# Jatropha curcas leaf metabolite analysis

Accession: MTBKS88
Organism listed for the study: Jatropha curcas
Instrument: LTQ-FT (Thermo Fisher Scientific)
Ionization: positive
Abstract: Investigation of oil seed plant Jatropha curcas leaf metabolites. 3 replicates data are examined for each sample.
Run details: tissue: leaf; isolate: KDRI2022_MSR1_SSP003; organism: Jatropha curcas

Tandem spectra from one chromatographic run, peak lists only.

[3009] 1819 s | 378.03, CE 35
309.99 (999)

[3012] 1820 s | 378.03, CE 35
309.97 (999)

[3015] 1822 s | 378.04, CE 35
309.96 (999)

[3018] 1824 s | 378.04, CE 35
309.98 (999)

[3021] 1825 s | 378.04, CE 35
309.96 (999)

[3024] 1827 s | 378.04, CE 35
309.96 (999)

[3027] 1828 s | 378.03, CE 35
309.99 (999)

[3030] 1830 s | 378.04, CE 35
309.96 (999)

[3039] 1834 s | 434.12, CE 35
284.15 (13)
296.10 (20)
313.18 (35)
314.15 (122)
338.14 (56)
344.18 (14)
367.24 (17)
368.11 (195)
380.09 (54)
398.17 (300)
416.13 (999)

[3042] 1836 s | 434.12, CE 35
284.21 (12)
296.19 (21)
313.13 (29)
314.16 (124)
338.12 (61)
344.22 (14)
367.25 (14)
368.12 (205)
380.18 (52)
398.14 (297)
416.13 (999)

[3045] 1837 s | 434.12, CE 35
284.12 (13)
296.09 (23)
313.13 (29)
314.14 (129)
338.14 (56)
344.13 (12)
367.39 (19)
368.14 (188)
380.13 (52)
398.13 (285)
416.11 (999)

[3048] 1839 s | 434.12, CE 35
284.18 (13)
296.18 (20)
313.22 (37)
314.22 (123)
338.13 (62)
343.99 (12)
367.29 (18)
368.24 (188)
380.19 (59)
398.12 (305)
416.15 (999)

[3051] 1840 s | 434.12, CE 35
284.08 (14)
296.11 (24)
313.14 (32)
314.12 (134)
338.20 (62)
344.15 (13)
367.08 (13)
368.12 (212)
380.09 (56)
398.13 (294)
416.13 (999)

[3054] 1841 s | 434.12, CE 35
284.18 (13)
296.09 (23)
313.21 (32)
314.15 (122)
338.22 (50)
344.18 (12)
367.32 (18)
368.16 (197)
380.10 (57)
398.13 (287)
416.14 (999)

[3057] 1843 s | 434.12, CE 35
284.20 (12)
296.16 (21)
313.21 (35)
314.15 (123)
338.23 (57)
344.13 (12)
367.22 (17)
368.12 (197)
380.13 (52)
398.16 (291)
416.15 (999)

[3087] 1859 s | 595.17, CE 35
287.11 (999)
449.06 (75)

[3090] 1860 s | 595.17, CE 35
287.08 (999)
449.06 (82)

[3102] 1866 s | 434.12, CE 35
313.13 (52)
314.19 (187)
337.12 (24)
338.15 (222)
367.26 (50)
368.11 (450)
380.12 (147)
398.09 (200)
416.10 (999)

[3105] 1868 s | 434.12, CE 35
313.11 (51)
314.14 (200)
337.24 (34)
338.14 (208)
367.21 (41)
368.11 (460)
380.11 (154)
398.08 (209)
416.11 (999)

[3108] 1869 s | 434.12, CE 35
284.19 (11)
313.08 (43)
314.13 (208)
337.29 (36)
338.15 (207)
367.25 (40)
368.11 (474)
380.20 (142)
398.10 (228)
416.10 (999)

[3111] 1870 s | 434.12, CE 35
284.27 (10)
313.12 (47)
314.12 (199)
337.10 (27)
338.08 (212)
367.25 (38)
368.11 (472)
380.14 (136)
398.07 (215)
416.11 (999)

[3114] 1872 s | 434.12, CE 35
313.23 (61)
314.13 (190)
337.30 (33)
338.11 (190)
367.36 (51)
368.12 (454)
380.14 (135)
398.08 (190)
416.09 (999)

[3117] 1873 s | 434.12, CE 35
284.09 (10)
313.18 (56)
314.17 (183)
337.10 (25)
338.14 (218)
367.11 (33)
368.09 (466)
380.13 (146)
398.09 (201)
416.11 (999)

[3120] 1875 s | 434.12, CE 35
284.11 (11)
313.10 (55)
314.13 (199)
337.26 (35)
338.15 (215)
368.04 (516)
380.11 (151)
398.12 (206)
416.10 (999)

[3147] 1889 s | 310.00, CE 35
174.98 (31)
176.99 (52)
180.07 (23)
182.01 (10)
202.01 (105)
204.06 (215)
208.09 (56)
209.11 (64)
210.11 (22)
211.11 (29)
218.16 (13)
225.06 (23)
240.01 (32)
244.07 (294)
245.22 (73)
246.07 (592)
247.06 (82)
267.95 (548)
280.94 (22)
282.02 (999)

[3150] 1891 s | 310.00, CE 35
175.05 (27)
177.07 (53)
180.09 (21)
201.99 (93)
204.04 (189)
208.07 (49)
209.09 (68)
210.08 (31)
211.08 (27)
218.04 (13)
224.91 (21)
240.12 (25)
242.08 (11)
244.04 (276)
245.20 (93)
246.06 (540)
247.05 (80)
267.94 (513)
281.98 (999)

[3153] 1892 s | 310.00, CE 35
175.02 (25)
177.03 (58)
180.18 (20)
182.04 (13)
202.02 (99)
203.99 (213)
208.08 (55)
209.09 (64)
210.14 (34)
211.12 (32)
218.08 (14)
225.00 (22)
240.10 (29)
241.94 (11)
244.05 (307)
245.30 (109)
246.09 (567)
247.16 (90)
266.77 (18)
267.96 (550)
281.33 (67)
282.04 (999)

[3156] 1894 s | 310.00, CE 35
175.02 (26)
176.98 (52)
180.07 (19)
182.18 (14)
202.00 (107)
203.98 (199)
208.12 (60)
209.10 (66)
210.09 (34)
211.16 (32)
218.04 (11)
224.96 (29)
239.99 (27)
244.05 (297)
245.30 (106)
246.10 (576)
247.10 (80)
267.93 (527)
281.41 (73)
282.03 (999)

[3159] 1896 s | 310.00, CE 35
174.99 (32)
177.02 (50)
180.10 (23)
202.00 (95)
204.00 (186)
208.10 (45)
209.08 (56)
210.10 (28)
211.15 (32)
218.14 (13)
224.96 (16)
240.07 (29)
242.04 (10)
244.07 (301)
245.08 (58)
246.08 (599)
247.09 (78)
267.94 (523)
282.00 (999)

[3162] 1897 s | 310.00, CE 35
175.09 (24)
177.06 (65)
180.14 (20)
182.06 (11)
201.97 (88)
204.00 (181)
208.10 (52)
209.07 (61)
210.08 (32)
211.05 (27)
218.11 (17)
224.93 (20)
240.03 (24)
242.09 (12)
244.09 (290)
245.08 (50)
246.07 (596)
247.07 (83)
268.01 (543)
282.02 (999)

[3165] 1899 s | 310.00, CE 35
175.00 (29)
176.99 (55)
180.13 (21)
182.13 (13)
201.98 (97)
203.99 (185)
208.07 (49)
209.08 (59)
210.06 (33)
211.08 (25)
218.11 (13)
224.96 (19)
239.95 (32)
242.03 (11)
244.07 (284)
245.14 (74)
246.06 (554)
247.14 (80)
267.99 (524)
281.99 (999)

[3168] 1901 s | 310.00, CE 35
175.01 (32)
177.07 (58)
180.19 (18)
182.13 (11)
202.01 (88)
204.07 (195)
208.06 (48)
209.07 (62)
210.06 (29)
211.12 (28)
218.13 (15)
224.97 (16)
240.03 (30)
242.09 (14)
244.06 (314)
245.15 (61)
246.06 (546)
247.11 (87)
268.02 (556)
282.00 (999)

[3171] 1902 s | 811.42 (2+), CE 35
666.16 (150)
680.19 (527)
681.04 (93)
722.77 (138)
723.61 (40)
728.08 (53)
736.72 (999)
737.55 (210)
788.15 (166)
789.03 (59)
793.10 (45)
793.99 (71)
801.77 (49)
994.50 (35)
995.47 (32)
1065.49 (51)
1066.52 (54)
1164.56 (130)
1165.56 (125)
1166.59 (46)
1221.55 (57)
1222.61 (60)

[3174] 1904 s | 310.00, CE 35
174.95 (34)
177.10 (54)
180.10 (20)
182.14 (14)
202.02 (101)
203.97 (205)
208.10 (52)
209.12 (66)
210.09 (28)
211.15 (36)
218.15 (19)
224.99 (21)
240.08 (30)
242.11 (12)
244.06 (299)
245.18 (72)
246.06 (606)
247.14 (86)
267.93 (538)
282.00 (999)

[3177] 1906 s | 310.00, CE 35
174.99 (27)
177.05 (51)
180.09 (20)
201.98 (97)
203.45 (17)
204.10 (175)
208.09 (52)
209.08 (57)
210.08 (30)
211.07 (32)
218.07 (18)
225.04 (25)
240.09 (26)
242.06 (10)
244.07 (274)
245.15 (71)
246.07 (549)
247.05 (82)
267.94 (514)
282.00 (999)

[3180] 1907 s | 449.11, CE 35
287.11 (999)

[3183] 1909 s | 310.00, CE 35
175.10 (33)
177.09 (58)
180.11 (22)
201.99 (94)
203.17 (10)
204.00 (184)
208.08 (49)
209.13 (60)
210.15 (26)
211.18 (35)
218.03 (12)
225.07 (24)
239.94 (33)
242.03 (11)
244.07 (301)
245.10 (52)
246.08 (584)
247.09 (89)
267.90 (505)
282.01 (999)

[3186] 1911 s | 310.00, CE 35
175.03 (24)
176.99 (55)
180.07 (19)
182.10 (11)
201.98 (93)
204.05 (186)
208.10 (52)
209.09 (67)
210.10 (23)
211.04 (34)
218.16 (11)
225.03 (20)
240.02 (27)
244.06 (288)
245.22 (71)
246.05 (523)
247.12 (78)
267.94 (517)
282.00 (999)

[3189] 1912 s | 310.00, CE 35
174.99 (30)
177.08 (57)
180.07 (25)
182.23 (14)
202.03 (102)
203.96 (189)
208.08 (51)
209.12 (66)
210.19 (35)
211.11 (33)
218.12 (17)
225.07 (24)
240.01 (35)
242.07 (11)
244.07 (282)
245.08 (57)
246.08 (594)
247.07 (79)
267.94 (554)
282.05 (999)

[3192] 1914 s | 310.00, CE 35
174.99 (26)
177.07 (58)
180.16 (24)
202.00 (87)
204.09 (186)
208.09 (54)
209.06 (55)
210.06 (28)
211.13 (29)
218.10 (22)
224.90 (20)
240.07 (33)
244.05 (292)
245.19 (61)
246.06 (553)
247.04 (85)
268.01 (508)
281.98 (999)

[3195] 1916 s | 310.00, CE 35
175.06 (27)
177.07 (61)
180.09 (25)
182.14 (13)
202.10 (85)
203.98 (195)
208.11 (46)
209.08 (63)
210.18 (28)
211.14 (31)
218.00 (19)
225.00 (23)
240.06 (29)
244.03 (268)
245.23 (73)
246.06 (546)
247.13 (81)
267.93 (584)
282.00 (999)

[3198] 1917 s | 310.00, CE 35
175.07 (27)
176.97 (52)
180.04 (23)
182.06 (11)
201.98 (87)
204.04 (179)
208.09 (57)
209.08 (66)
210.06 (30)
211.17 (27)
218.12 (15)
224.98 (23)
239.96 (32)
242.13 (11)
244.07 (282)
245.08 (64)
246.07 (583)
247.05 (71)
267.92 (541)
282.01 (999)

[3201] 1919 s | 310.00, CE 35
175.00 (30)
177.01 (56)
180.13 (22)
182.03 (14)
201.99 (95)
203.98 (197)
208.12 (47)
209.11 (58)
210.07 (24)
211.03 (31)
218.11 (11)
225.01 (22)
240.03 (25)
244.05 (285)
245.19 (69)
246.08 (540)
247.10 (76)
267.94 (539)
282.02 (999)

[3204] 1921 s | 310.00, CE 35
175.04 (30)
176.97 (58)
180.08 (25)
182.17 (13)
201.99 (89)
204.06 (195)
208.12 (45)
209.10 (71)
210.10 (26)
211.10 (27)
218.12 (13)
225.10 (17)
240.03 (25)
244.08 (283)
245.09 (63)
246.07 (586)
247.13 (87)
267.92 (530)
282.00 (999)

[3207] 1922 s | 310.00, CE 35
175.07 (27)
176.98 (55)
180.09 (22)
182.17 (12)
202.05 (91)
203.99 (177)
208.14 (50)
209.12 (56)
210.11 (29)
211.13 (24)
218.09 (13)
225.03 (23)
239.95 (30)
241.98 (12)
244.08 (271)
245.32 (73)
246.10 (512)
247.06 (81)
267.99 (531)
282.00 (999)

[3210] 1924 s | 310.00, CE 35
174.97 (26)
177.06 (52)
180.07 (20)
182.05 (14)
202.05 (99)
204.02 (187)
208.06 (47)
209.10 (70)
210.09 (23)
211.06 (34)
218.11 (13)
225.00 (23)
240.01 (27)
242.08 (12)
244.08 (277)
245.18 (74)
246.08 (569)
247.15 (83)
267.93 (549)
282.01 (999)

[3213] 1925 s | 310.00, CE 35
175.05 (26)
177.04 (51)
180.14 (23)
202.06 (87)
203.98 (182)
208.11 (49)
209.06 (66)
210.12 (25)
211.14 (32)
218.01 (15)
224.95 (21)
239.98 (31)
242.07 (11)
244.06 (282)
245.18 (68)
246.06 (555)
247.05 (87)
267.96 (506)
281.99 (999)

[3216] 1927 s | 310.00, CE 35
175.02 (29)
176.99 (62)
180.06 (25)
182.13 (11)
201.98 (108)
204.02 (186)
208.11 (52)
209.19 (63)
210.10 (26)
211.06 (30)
218.01 (16)
224.99 (23)
239.96 (30)
242.01 (11)
244.07 (314)
245.17 (74)
246.09 (575)
247.05 (92)
267.93 (538)
282.02 (999)

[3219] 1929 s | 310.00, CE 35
175.09 (27)
177.07 (54)
180.15 (19)
182.18 (10)
202.07 (90)
204.04 (188)
208.11 (47)
209.10 (65)
210.06 (32)
211.07 (40)
218.13 (14)
224.99 (25)
240.05 (29)
242.09 (11)
244.06 (285)
245.19 (73)
246.07 (557)
247.16 (77)
267.93 (547)
281.99 (999)

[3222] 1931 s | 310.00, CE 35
175.09 (26)
177.07 (56)
180.13 (21)
182.15 (10)
202.03 (110)
204.03 (192)
208.13 (45)
209.14 (66)
210.12 (28)
211.07 (31)
218.11 (12)
224.98 (27)
240.06 (26)
244.04 (309)
245.22 (76)
246.08 (557)
247.12 (77)
267.92 (526)
282.01 (999)

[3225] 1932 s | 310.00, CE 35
175.04 (30)
177.05 (53)
180.12 (21)
202.00 (90)
204.00 (175)
208.11 (44)
209.11 (54)
210.09 (27)
211.09 (37)
216.11 (11)
218.06 (17)
225.09 (19)
240.07 (30)
242.01 (13)
244.05 (306)
245.21 (76)
246.06 (581)
247.07 (84)
267.92 (522)
281.98 (999)

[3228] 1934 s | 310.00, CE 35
175.03 (33)
177.08 (56)
180.08 (25)
202.03 (106)
204.00 (202)
208.08 (41)
209.11 (69)
210.10 (26)
211.16 (30)
225.05 (22)
240.03 (36)
241.95 (13)
244.05 (304)
245.18 (73)
246.08 (617)
247.14 (80)
267.89 (574)
282.01 (999)

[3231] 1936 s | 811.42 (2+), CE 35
308.21 (29)
666.20 (141)
680.15 (487)
680.97 (112)
722.73 (145)
723.52 (33)
727.75 (40)
736.67 (999)
737.48 (239)
788.23 (163)
789.18 (55)
793.68 (82)
801.82 (63)
994.44 (27)
995.51 (27)
1065.49 (56)
1066.54 (60)
1164.54 (128)
1165.53 (140)
1166.56 (41)
1221.63 (47)
1222.63 (55)

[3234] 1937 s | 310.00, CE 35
175.03 (29)
177.07 (55)
180.16 (23)
202.04 (97)
204.02 (193)
208.09 (49)
209.09 (72)
210.11 (31)
211.09 (27)
216.14 (16)
218.10 (14)
225.05 (25)
240.08 (33)
241.98 (12)
244.04 (269)
245.21 (82)
246.05 (543)
247.07 (89)
267.91 (517)
282.00 (999)

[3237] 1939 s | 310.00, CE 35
175.00 (28)
177.01 (52)
180.11 (23)
202.10 (87)
204.03 (191)
208.09 (45)
209.08 (63)
210.10 (27)
211.04 (31)
218.03 (17)
225.02 (16)
240.03 (33)
244.07 (277)
245.19 (71)
246.07 (551)
247.14 (86)
267.95 (529)
282.00 (999)

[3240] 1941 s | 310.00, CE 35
174.93 (35)
177.03 (65)
180.14 (24)
182.04 (13)
202.01 (94)
204.08 (199)
208.06 (43)
209.08 (52)
210.09 (24)
211.08 (28)
218.11 (18)
224.98 (19)
239.97 (29)
244.04 (294)
245.21 (78)
246.05 (574)
247.09 (87)
268.00 (552)
282.00 (999)

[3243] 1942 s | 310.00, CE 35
175.06 (25)
177.00 (56)
180.12 (20)
202.04 (87)
203.97 (179)
208.10 (54)
209.10 (56)
210.09 (30)
211.09 (30)
218.15 (13)
225.04 (24)
240.05 (36)
241.97 (11)
244.06 (269)
245.20 (76)
246.06 (557)
247.04 (80)
267.97 (501)
282.01 (999)

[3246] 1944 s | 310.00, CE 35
174.87 (29)
177.07 (56)
180.13 (18)
182.14 (14)
202.00 (93)
203.98 (190)
208.07 (44)
209.14 (59)
210.09 (28)
211.11 (38)
218.14 (17)
225.03 (25)
240.08 (26)
242.14 (15)
244.05 (315)
245.20 (68)
246.05 (567)
247.04 (90)
267.96 (551)
281.98 (999)

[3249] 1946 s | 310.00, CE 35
175.07 (34)
177.04 (52)
180.07 (16)
182.18 (11)
202.05 (99)
203.41 (12)
204.09 (181)
208.06 (55)
209.10 (54)
210.08 (30)
211.11 (32)
217.96 (15)
224.99 (18)
239.98 (28)
242.09 (11)
244.05 (274)
245.17 (58)
246.06 (554)
247.12 (86)
267.94 (518)
281.99 (999)

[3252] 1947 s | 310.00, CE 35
175.00 (36)
177.00 (56)
180.15 (25)
182.12 (12)
202.00 (88)
204.02 (191)
208.08 (51)
209.13 (66)
210.13 (29)
211.18 (30)
218.06 (15)
225.02 (26)
239.99 (35)
242.08 (11)
244.06 (286)
245.23 (88)
246.04 (583)
247.14 (85)
267.92 (545)
281.99 (999)

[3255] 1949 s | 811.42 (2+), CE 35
308.19 (24)
666.15 (129)
680.16 (484)
681.07 (81)
722.72 (122)
723.57 (29)
727.74 (39)
736.68 (999)
737.52 (155)
788.24 (191)
789.07 (30)
793.62 (82)
801.75 (59)
994.45 (38)
995.46 (24)
1065.49 (67)
1066.52 (51)
1164.55 (147)
1165.54 (111)
1166.56 (37)
1221.60 (51)
1222.61 (52)

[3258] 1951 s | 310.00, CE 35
175.01 (30)
177.08 (62)
180.16 (26)
182.13 (12)
202.01 (92)
203.16 (11)
204.01 (183)
208.09 (45)
209.11 (55)
210.10 (34)
211.17 (30)
218.09 (13)
225.01 (22)
240.07 (27)
244.06 (295)
245.18 (91)
246.08 (584)
247.14 (102)
267.95 (522)
282.02 (999)

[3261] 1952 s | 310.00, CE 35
175.03 (27)
177.06 (52)
180.06 (20)
182.15 (12)
201.99 (97)
203.97 (177)
208.16 (43)
209.11 (60)
210.10 (34)
211.20 (35)
218.18 (14)
224.96 (25)
240.04 (28)
244.05 (279)
245.28 (83)
246.03 (575)
247.10 (86)
267.95 (510)
282.02 (999)
